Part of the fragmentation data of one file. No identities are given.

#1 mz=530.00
Ion m/z | int
108.0000 | 100
107.0000 | 96
91.0000 | 71
79.0000 | 60
41.0000 | 51
77.0000 | 47
51.0000 | 32
67.0000 | 32
53.0000 | 27
40.0000 | 26
65.0000 | 26
73.0000 | 23
43.0000 | 23
80.0000 | 21
63.0000 | 18
135.0000 | 14
94.0000 | 14
52.0000 | 14
109.0000 | 13
105.0000 | 13
68.0000 | 11
50.0000 | 11

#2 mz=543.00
Ion m/z | int
73.0000 | 100
341.0000 | 19
59.0000 | 16
85.0000 | 16
45.0000 | 14
43.0000 | 10
325.0000 | 9
74.0000 | 7
342.0000 | 6
71.0000 | 5
163.0000 | 5
343.0000 | 4
155.0000 | 4
353.0000 | 4
86.0000 | 3
42.0000 | 3
147.0000 | 3
326.0000 | 3
193.0000 | 3
251.0000 | 3
156.0000 | 2

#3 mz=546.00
Ion m/z | int
207.0000 | 100
43.0000 | 85
193.0000 | 54
42.0000 | 41
69.0000 | 35
44.0000 | 25
133.0000 | 24
70.0000 | 22
55.0000 | 22
208.0000 | 22
72.0000 | 19
89.0000 | 16
96.0000 | 16
177.0000 | 16
191.0000 | 15
103.0000 | 14
221.0000 | 13
209.0000 | 13
91.0000 | 9
41.0000 | 8
119.0000 | 8
53.0000 | 8

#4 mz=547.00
Ion m/z | int
69.0000 | 100
57.0000 | 48
41.0000 | 36
42.0000 | 26
70.0000 | 23
43.0000 | 22
55.0000 | 17
86.0000 | 15
98.0000 | 14
60.0000 | 12
71.0000 | 12
73.0000 | 9
44.0000 | 8
85.0000 | 7
56.0000 | 6
58.0000 | 6
45.0000 | 6
47.0000 | 5
99.0000 | 5
68.0000 | 5
53.0000 | 3
81.0000 | 3

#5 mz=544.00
Ion m/z | int
73.0000 | 100
57.0000 | 17
147.0000 | 16
41.0000 | 15
45.0000 | 10
43.0000 | 9
44.0000 | 8
75.0000 | 8
74.0000 | 7
207.0000 | 7
281.0000 | 6
341.0000 | 6
327.0000 | 5
59.0000 | 5
58.0000 | 5
133.0000 | 4
221.0000 | 4
55.0000 | 3
267.0000 | 3
223.0000 | 3
355.0000 | 3
85.0000 | 3

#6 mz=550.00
Ion m/z | int
85.0000 | 100
57.0000 | 96
41.0000 | 62
71.0000 | 59
55.0000 | 32
56.0000 | 32
70.0000 | 17
69.0000 | 15
84.0000 | 9
97.0000 | 9
83.0000 | 8
86.0000 | 7
42.0000 | 7
40.0000 | 5
99.0000 | 5
127.0000 | 4
112.0000 | 4
72.0000 | 4
113.0000 | 4
96.0000 | 3
111.0000 | 3
128.0000 | 3

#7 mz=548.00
Ion m/z | int
79.0000 | 100
108.0000 | 62
117.0000 | 54
77.0000 | 52
107.0000 | 38
51.0000 | 36
50.0000 | 28
118.0000 | 28
115.0000 | 23
91.0000 | 20
63.0000 | 13
89.0000 | 12
65.0000 | 11
78.0000 | 9
52.0000 | 7
80.0000 | 7
90.0000 | 6
109.0000 | 6
105.0000 | 5
297.0000 | 5
62.0000 | 3
74.0000 | 3

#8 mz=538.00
Ion m/z | int
73.0000 | 100
55.0000 | 43
41.0000 | 37
43.0000 | 32
57.0000 | 27
71.0000 | 22
147.0000 | 21
67.0000 | 20
97.0000 | 19
56.0000 | 11
81.0000 | 11
207.0000 | 11
281.0000 | 10
69.0000 | 10
95.0000 | 10
221.0000 | 9
74.0000 | 8
83.0000 | 8
79.0000 | 7
53.0000 | 7
105.0000 | 6
85.0000 | 6

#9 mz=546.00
Ion m/z | int
73.0000 | 100
57.0000 | 68
43.0000 | 52
71.0000 | 40
221.0000 | 32
44.0000 | 31
55.0000 | 29
147.0000 | 28
207.0000 | 21
81.0000 | 18
69.0000 | 15
97.0000 | 14
85.0000 | 12
42.0000 | 10
295.0000 | 9
53.0000 | 9
70.0000 | 9
56.0000 | 8
208.0000 | 7
135.0000 | 6
99.0000 | 6
281.0000 | 6

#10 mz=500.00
Ion m/z | int
133.0000 | 100
151.0000 | 52
135.0000 | 22
77.0000 | 21
45.0000 | 20
134.0000 | 14
68.0000 | 13
75.0000 | 10
105.0000 | 8
47.0000 | 7
152.0000 | 7
61.0000 | 6
89.0000 | 6
63.0000 | 5
103.0000 | 4
117.0000 | 4
121.0000 | 4
153.0000 | 4
119.0000 | 4
59.0000 | 4
58.0000 | 4
76.0000 | 4

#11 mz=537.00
Ion m/z | int
85.0000 | 100
57.0000 | 45
43.0000 | 38
41.0000 | 32
71.0000 | 20
99.0000 | 19
69.0000 | 15
86.0000 | 9
135.0000 | 8
82.0000 | 8
97.0000 | 6
54.0000 | 6
53.0000 | 5
55.0000 | 4
42.0000 | 4
56.0000 | 4
98.0000 | 3
65.0000 | 3
95.0000 | 3
126.0000 | 2
81.0000 | 2

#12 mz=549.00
Ion m/z | int
75.0000 | 100
45.0000 | 35
100.0000 | 30
47.0000 | 14
115.0000 | 14
76.0000 | 6
61.0000 | 5
59.0000 | 4
128.0000 | 3
57.0000 | 3
126.0000 | 3
91.0000 | 3
207.0000 | 3
127.0000 | 2
107.0000 | 2

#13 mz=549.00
Ion m/z | int
73.0000 | 100
341.0000 | 17
45.0000 | 15
59.0000 | 11
74.0000 | 9
327.0000 | 8
147.0000 | 7
75.0000 | 6
342.0000 | 6
325.0000 | 5
101.0000 | 4
175.0000 | 4
343.0000 | 3
133.0000 | 3
207.0000 | 2
328.0000 | 2
326.0000 | 2

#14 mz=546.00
Ion m/z | int
91.0000 | 100
119.0000 | 57
95.0000 | 35
72.0000 | 32
86.0000 | 31
65.0000 | 31
60.0000 | 29
127.0000 | 26
71.0000 | 17
97.0000 | 14
134.0000 | 14
94.0000 | 13
67.0000 | 11
99.0000 | 11
82.0000 | 10
64.0000 | 9
52.0000 | 9
81.0000 | 9
151.0000 | 8
133.0000 | 7
111.0000 | 7
120.0000 | 7

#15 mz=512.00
Ion m/z | int
156.0000 | 100
141.0000 | 86
63.0000 | 50
90.0000 | 44
53.0000 | 37
115.0000 | 36
155.0000 | 30
67.0000 | 28
89.0000 | 27
76.0000 | 26
51.0000 | 23
118.0000 | 22
139.0000 | 21
43.0000 | 20
152.0000 | 19
128.0000 | 19
162.0000 | 18
62.0000 | 17
96.0000 | 16
95.0000 | 15
153.0000 | 15
57.0000 | 15

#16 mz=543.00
Ion m/z | int
76.0000 | 100
104.0000 | 94
50.0000 | 77
43.0000 | 30
74.0000 | 23
77.0000 | 15
148.0000 | 13
91.0000 | 12
75.0000 | 11
105.0000 | 10
41.0000 | 9
49.0000 | 8
51.0000 | 8
63.0000 | 6
131.0000 | 6
52.0000 | 6
119.0000 | 6
53.0000 | 5
83.0000 | 5
117.0000 | 4
61.0000 | 4
78.0000 | 4

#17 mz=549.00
Ion m/z | int
119.0000 | 100
91.0000 | 94
65.0000 | 45
63.0000 | 27
134.0000 | 23
51.0000 | 17
50.0000 | 13
45.0000 | 11
81.0000 | 11
89.0000 | 10
77.0000 | 10
131.0000 | 10
67.0000 | 9
120.0000 | 8
62.0000 | 8
92.0000 | 7
83.0000 | 6
79.0000 | 6
95.0000 | 6
64.0000 | 6
90.0000 | 5
121.0000 | 4

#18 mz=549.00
Ion m/z | int
81.0000 | 100
55.0000 | 97
71.0000 | 80
41.0000 | 72
69.0000 | 66
93.0000 | 62
108.0000 | 58
111.0000 | 53
67.0000 | 41
84.0000 | 38
59.0000 | 37
53.0000 | 36
139.0000 | 34
68.0000 | 32
83.0000 | 30
58.0000 | 29
79.0000 | 29
96.0000 | 28
77.0000 | 25
293.0000 | 24
154.0000 | 21
95.0000 | 20

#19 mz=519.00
Ion m/z | int
184.0000 | 100
115.0000 | 90
141.0000 | 86
169.0000 | 82
91.0000 | 51
92.0000 | 42
73.0000 | 32
63.0000 | 31
139.0000 | 27
89.0000 | 17
50.0000 | 15
62.0000 | 15
133.0000 | 12
116.0000 | 11
152.0000 | 10
109.0000 | 10
142.0000 | 10
170.0000 | 10
117.0000 | 10
185.0000 | 9
65.0000 | 9
119.0000 | 9

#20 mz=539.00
Ion m/z | int
73.0000 | 100
147.0000 | 34
221.0000 | 26
281.0000 | 15
207.0000 | 12
355.0000 | 8
222.0000 | 5
74.0000 | 5
148.0000 | 5
149.0000 | 4
208.0000 | 4
429.0000 | 4
117.0000 | 4
133.0000 | 4
356.0000 | 4
282.0000 | 4
135.0000 | 3
341.0000 | 3
283.0000 | 3
357.0000 | 3
109.0000 | 3
123.0000 | 3

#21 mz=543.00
Ion m/z | int
73.0000 | 100
166.0000 | 74
165.0000 | 71
41.0000 | 39
55.0000 | 37
97.0000 | 37
105.0000 | 35
91.0000 | 19
42.0000 | 17
163.0000 | 16
63.0000 | 15
167.0000 | 14
115.0000 | 13
45.0000 | 13
139.0000 | 12
86.0000 | 11
43.0000 | 11
74.0000 | 11
53.0000 | 11
164.0000 | 11
57.0000 | 10
79.0000 | 10
